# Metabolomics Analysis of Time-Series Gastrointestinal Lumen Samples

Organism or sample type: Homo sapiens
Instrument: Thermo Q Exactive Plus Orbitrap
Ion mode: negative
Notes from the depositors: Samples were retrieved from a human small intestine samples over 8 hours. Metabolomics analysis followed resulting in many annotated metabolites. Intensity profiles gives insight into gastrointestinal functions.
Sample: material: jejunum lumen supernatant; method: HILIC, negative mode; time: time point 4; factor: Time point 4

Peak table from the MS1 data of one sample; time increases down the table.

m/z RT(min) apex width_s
169.832 5.32 2.7e5 3
315.126 5.32 9.3e4 4
534.249 5.32 1.7e5 4
500.294 5.32 1.5e5 4
71.012 5.32 1.2e5 1
197.807 5.33 3.4e5 4
195.809 5.33 2.8e5 4
199.804 5.33 1.7e5 4
345.129 5.33 1.4e5 3
257.818 5.33 1.1e5 4
116.927 5.33 2.1e5 2
289.936 5.34 1.4e5 5
277.019 5.35 6.1e5 5
390.238 5.35 2.7e5 3
310.113 5.35 1.5e5 3
433.145 5.35 1.0e5 3
142.997 5.36 5.8e5 4
111.007 5.36 3.0e5 3
203.159 5.36 2.9e5 3
252.108 5.36 8.4e4 3
462.285 5.37 2.8e5 4
142.997 5.37 6.3e5 4
129.018 5.37 3.8e5 5
281.050 5.38 2.1e5 8
276.035 5.38 1.6e5 8
263.040 5.38 9.1e4 8
193.034 5.38 8.7e4 10
449.253 5.39 2.6e5 3
140.984 5.39 8.9e4 4
258.025 5.39 8.7e4 9
506.311 5.40 1.1e5 3
504.332 5.40 4.9e5 3
111.007 5.40 3.1e5 3
136.861 5.40 2.6e5 21
225.068 5.40 1.9e5 4
115.919 5.40 1.8e5 13
85.028 5.40 1.5e5 12
99.007 5.41 5.5e5 6
134.864 5.42 6.8e5 21
129.018 5.42 4.0e5 4
